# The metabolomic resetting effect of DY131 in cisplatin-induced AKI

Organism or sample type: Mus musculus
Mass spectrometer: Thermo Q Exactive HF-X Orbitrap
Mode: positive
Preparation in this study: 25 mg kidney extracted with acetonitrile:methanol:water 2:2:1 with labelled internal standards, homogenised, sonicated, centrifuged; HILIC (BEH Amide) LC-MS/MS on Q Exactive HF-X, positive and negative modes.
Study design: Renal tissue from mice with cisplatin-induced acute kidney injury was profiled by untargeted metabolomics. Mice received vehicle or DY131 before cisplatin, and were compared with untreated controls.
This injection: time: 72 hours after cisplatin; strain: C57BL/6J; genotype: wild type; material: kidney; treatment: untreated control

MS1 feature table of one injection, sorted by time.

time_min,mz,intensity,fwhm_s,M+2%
6.87,329.2,6.9e4,5,-
6.87,273.2,6.0e4,4,-
6.87,180.1,4.3e4,5,-
6.88,96.0,3.0e5,8,-
6.88,214.1,1.5e5,4,-
6.88,275.1,1.5e5,5,-
6.88,265.1,1.1e5,4,-
6.88,115.1,9.2e4,18,-
6.88,492.1,8.9e4,4,-
6.88,266.1,5.4e4,6,-
6.88,351.2,3.9e4,4,-
6.88,183.1,2.3e4,5,-
6.90,332.2,3.1e5,4,-
6.90,113.1,2.6e5,6,-
6.90,254.0,1.6e5,4,-
6.90,218.1,1.6e5,4,-
6.90,470.1,1.5e5,4,-
6.90,152.1,7.6e4,7,-
6.90,350.1,5.9e4,5,-
6.90,164.1,5.8e4,6,-
6.90,98.1,4.7e4,7,-
6.90,375.1,4.7e4,5,-
6.90,298.1,2.7e4,4,-
6.90,138.1,2.7e4,6,-
6.91,232.1,1.5e5,5,-
6.91,242.1,1.3e5,4,-
6.91,303.2,8.6e4,5,-
6.91,194.2,6.4e4,6,-
6.91,215.1,4.4e4,5,-
6.91,209.2,3.6e4,6,-
6.91,167.1,3.3e4,6,-
6.91,357.2,2.8e4,5,-
6.93,186.1,2.5e5,4,-
6.93,288.1,1.8e5,6,-
6.93,94.1,3.7e4,5,-
6.95,144.1,6.7e4,7,-
6.96,261.1,3.0e5,6,-
6.96,337.1,5.8e4,13,-
6.98,192.0,2.7e5,7,-
6.98,148.6,2.4e5,5,-
6.98,333.1,1.8e5,7,-
6.98,225.2,1.7e5,25,-
6.98,89.1,1.2e5,6,-
6.98,317.1,9.9e4,5,-
6.98,370.2,5.4e4,6,-
6.99,348.1,2.3e5,4,-
6.99,788.2,1.5e5,4,-
6.99,239.1,1.1e5,5,-
6.99,80.0,7.7e4,5,-
6.99,289.1,7.4e4,8,-
6.99,300.2,6.8e4,10,-
6.99,117.1,5.2e4,23,-
6.99,142.1,4.9e4,11,-
7.02,224.1,9.5e4,4,-
7.02,325.1,6.4e4,11,-
7.02,212.1,4.7e4,8,-
7.02,209.1,3.9e4,8,-
7.04,365.1,1.4e5,9,-
7.04,283.1,1.1e5,8,-
7.04,388.2,9.8e4,4,-
7.04,374.1,6.6e4,3,-
7.05,343.2,2.7e5,7,-
7.05,381.1,9.2e4,6,-
7.05,194.1,6.9e4,6,-
7.05,375.1,3.2e4,6,-
7.07,83.1,2.2e5,10,-
7.07,334.2,1.7e5,5,-
7.07,105.1,4.4e4,6,-
7.07,108.1,3.8e4,6,-
7.07,139.1,3.6e4,7,-
7.08,572.1,1.7e5,4,-
7.08,314.2,1.5e5,6,-
7.08,615.3,1.2e5,4,-
7.08,218.1,7.2e4,9,-
7.08,310.2,4.8e4,7,-
7.08,272.1,4.6e4,7,-
7.08,274.1,2.7e4,14,-
7.08,336.1,2.7e4,13,-
7.10,439.1,1.8e5,4,-
7.10,376.2,1.4e5,4,-
7.10,302.1,1.3e5,6,-
7.10,275.2,1.3e5,5,-
7.10,288.3,9.2e4,18,-
7.10,455.1,6.1e4,4,-
7.10,201.1,3.2e4,7,-
7.10,324.1,2.3e4,4,-
7.11,88.0,2.6e5,7,-
7.11,361.1,1.6e5,7,-
7.11,161.1,9.4e4,6,-
7.11,323.1,5.2e4,10,-
7.11,441.2,4.8e4,5,-
7.11,345.1,4.4e4,5,-
7.11,402.2,4.2e4,4,-
7.11,273.1,2.5e4,16,-
7.11,401.2,2.4e4,4,-
7.13,303.1,1.4e5,7,-
7.13,289.2,1.2e5,6,-
7.13,204.1,3.5e4,9,-
7.15,264.1,1.9e5,5,-
7.15,320.1,7.2e4,4,-
7.15,383.2,6.8e4,5,-
7.15,202.1,2.7e4,12,-
7.15,238.2,2.3e4,7,-
7.16,256.1,2.2e5,7,-
7.16,184.1,2.0e5,6,-
7.16,326.1,1.7e5,5,-
7.16,457.1,1.1e5,4,-
7.16,300.2,9.0e4,6,-
7.16,359.1,4.9e4,14,-
7.16,347.2,4.7e4,8,-
7.16,119.1,2.5e4,18,-
7.16,430.2,2.2e4,8,-
7.18,98.1,2.9e5,5,-
7.18,299.1,1.9e5,5,-
7.18,178.0,1.4e5,9,-
7.18,320.2,7.8e4,5,-
7.18,342.1,7.6e4,4,-
7.18,185.1,6.6e4,7,-
7.18,210.1,4.3e4,7,-
7.18,356.2,3.2e4,7,-
7.19,189.1,1.9e5,5,-
7.19,263.1,1.1e5,4,-
7.19,618.1,5.0e4,4,-
7.19,236.1,4.5e4,14,-
7.19,214.0,2.9e4,12,-
7.19,293.1,1.3e4,10,-
7.21,206.1,3.2e5,5,-
7.21,290.2,2.9e5,5,-
7.21,492.0,1.3e5,4,-
7.21,288.2,1.1e5,10,-
7.21,370.2,7.0e4,4,-
7.21,510.0,6.0e4,5,-
7.21,188.1,4.0e4,7,-
7.21,354.2,3.4e4,8,-
7.21,341.2,2.2e4,9,-
7.22,284.2,6.2e4,21,-
7.22,266.1,6.1e4,7,-
7.22,105.1,3.8e4,9,-
7.24,200.0,2.4e5,5,-
7.24,318.2,1.1e5,5,-
7.24,839.1,8.3e4,7,-
7.24,270.1,8.2e4,4,-
7.24,408.1,4.4e4,6,-
7.24,783.2,3.6e4,4,-
7.24,93.0,2.9e4,22,-
7.24,254.1,1.5e4,12,-
7.27,97.1,3.5e5,31,-
7.27,217.0,1.3e5,11,-
7.27,273.2,1.1e5,6,-
7.27,545.1,8.9e4,4,-
7.27,213.1,8.2e4,13,-
7.27,218.1,6.8e4,5,-
7.27,189.1,5.9e4,4,-
7.27,232.1,4.2e4,8,-
7.27,316.1,3.2e4,7,-
7.27,354.2,2.9e4,9,-
7.29,388.2,2.5e5,4,-
7.29,428.0,2.5e5,5,-
7.29,350.2,2.3e5,4,-
7.29,164.1,1.6e5,13,-
7.29,544.1,1.2e5,5,-
7.29,233.1,1.1e5,10,-
7.29,95.1,1.1e5,237,-
7.29,601.3,6.6e4,4,-
7.29,289.1,5.9e4,7,-
7.29,285.1,5.3e4,6,-
7.29,527.1,3.4e4,6,-
7.29,566.1,3.3e4,4,-
7.29,240.1,2.1e4,6,-
7.30,276.1,1.1e5,6,-
7.30,402.2,6.7e4,4,-
7.30,215.1,6.5e4,9,-
7.30,74.1,3.6e4,25,-
7.30,483.1,2.8e4,12,-
7.30,840.1,2.1e4,6,-
7.30,244.1,1.7e4,4,-
7.32,319.1,2.1e5,4,-
7.32,246.1,2.0e5,8,-
7.32,291.2,7.2e4,9,-
7.32,272.1,5.7e4,16,-
7.32,330.1,4.7e4,6,-
7.32,328.1,4.0e4,8,-
7.33,309.1,2.5e5,5,-
7.33,331.1,1.2e5,5,-
7.33,210.1,5.0e4,8,-
7.35,306.1,1.5e5,6,-
7.35,332.2,9.0e4,8,-
7.35,374.2,8.0e4,4,-
7.35,486.0,2.9e4,6,-
7.36,259.1,3.4e5,6,-
7.36,305.1,8.9e4,9,-
7.36,363.1,7.6e4,4,-
7.36,373.1,4.6e4,5,-
7.36,166.1,4.4e4,52,-
7.36,338.2,2.0e4,13,-
7.38,142.0,3.5e5,5,-
7.38,159.1,1.2e5,6,-
7.38,347.2,9.6e4,6,-
7.38,237.2,7.4e4,43,-
7.38,323.1,6.1e4,11,-
